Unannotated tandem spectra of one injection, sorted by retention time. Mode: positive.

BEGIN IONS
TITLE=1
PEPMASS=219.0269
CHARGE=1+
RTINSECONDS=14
78.0230 9
82.9450 27
84.9598 10
90.9769 10
98.9753 23
129.0036 12
146.9966 15
147.0138 23
150.0075 12
159.0509 55
172.9528 17
177.0609 30
207.0300 15
219.0265 100
END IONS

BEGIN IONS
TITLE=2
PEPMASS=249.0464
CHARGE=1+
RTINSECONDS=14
112.8958 100
119.0191 10
129.0033 81
143.0191 50
147.0140 77
155.0190 36
159.0141 25
161.0299 22
171.0138 8
173.0296 23
177.0248 13
189.0246 65
221.0512 9
249.0459 52
END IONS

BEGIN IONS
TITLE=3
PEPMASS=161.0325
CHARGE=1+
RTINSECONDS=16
56.9653 4
61.0401 18
72.0811 5
85.0136 4
98.9755 9
103.0240 15
116.9970 4
119.0304 5
133.0175 13
133.0346 94
147.0250 7
151.0453 17
156.0508 5
161.0307 100
END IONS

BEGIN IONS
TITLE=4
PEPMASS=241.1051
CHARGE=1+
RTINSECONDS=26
58.0656 5
70.0656 7
84.0810 8
99.0440 6
121.0398 5
139.0505 9
152.0828 6
167.0695 5
181.0263 19
223.0580 6
225.1742 5
241.1027 100
END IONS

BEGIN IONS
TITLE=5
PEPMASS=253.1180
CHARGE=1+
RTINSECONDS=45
60.0450 19
69.0703 8
97.0649 12
103.0384 5
120.0811 25
121.0397 28
137.0775 5
139.0504 6
159.0553 4
166.0865 32
193.0835 6
207.1120 7
235.1081 100
253.1212 85
END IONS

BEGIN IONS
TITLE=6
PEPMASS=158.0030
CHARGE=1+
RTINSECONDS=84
57.0513 4
78.0808 5
78.0844 10
78.9973 18
96.8909 4
97.0077 47
106.9921 76
112.1123 6
125.0027 100
END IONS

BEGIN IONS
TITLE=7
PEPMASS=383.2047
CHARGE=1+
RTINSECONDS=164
91.8673 6
91.8921 7
99.0444 8
109.0653 10
123.0413 8
123.0811 8
171.8379 6
183.0013 7
251.1262 8
340.9182 6
347.1852 8
365.1960 13
383.2050 100
END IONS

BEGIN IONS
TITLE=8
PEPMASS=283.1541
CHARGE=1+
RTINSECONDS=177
71.0495 31
83.0495 9
93.0700 10
95.0857 9
97.0650 9
99.0442 100
109.0650 10
123.0806 17
125.0599 23
137.0964 16
165.0912 46
183.1018 67
207.1018 16
283.1524 60
END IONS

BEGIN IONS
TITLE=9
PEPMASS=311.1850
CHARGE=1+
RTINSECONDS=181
93.0701 22
95.0857 23
99.0442 29
107.0855 31
109.0648 23
119.0857 26
121.1015 21
123.0805 21
125.0598 71
125.0964 36
153.0912 22
209.1174 100
293.1750 30
311.1824 95
END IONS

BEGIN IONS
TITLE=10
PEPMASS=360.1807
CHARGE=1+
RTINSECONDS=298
95.0857 3
105.0338 12
106.0363 6
149.0598 100
150.0632 57
236.9689 3
END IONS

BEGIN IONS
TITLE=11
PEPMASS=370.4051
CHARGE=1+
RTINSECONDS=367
177.8286 5
208.8065 7
305.9196 6
370.4045 100
END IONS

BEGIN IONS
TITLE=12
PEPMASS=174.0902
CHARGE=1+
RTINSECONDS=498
60.9110 4
65.0265 12
78.0377 4
78.0419 9
92.0370 46
94.0527 6
133.0634 48
147.0791 6
174.0901 100
END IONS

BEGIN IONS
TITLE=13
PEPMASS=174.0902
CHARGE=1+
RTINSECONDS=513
65.0265 13
76.9754 4
78.0284 9
92.0370 42
106.0525 4
111.0552 6
130.0558 4
133.0635 37
174.0902 100
END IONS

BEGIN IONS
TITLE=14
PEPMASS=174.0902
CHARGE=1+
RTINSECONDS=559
58.9317 3
65.0264 9
77.9846 9
77.9886 4
92.0370 39
94.0524 4
106.0528 5
111.0555 12
132.0552 5
133.0636 52
147.0791 5
174.0902 100
END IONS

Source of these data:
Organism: Homo sapiens
Instrument: Q Exactive
This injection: material: skin swab
Dataset: Pharm vs Control Skin study
Tags: Skin, Metabolomics, Drugs
Repository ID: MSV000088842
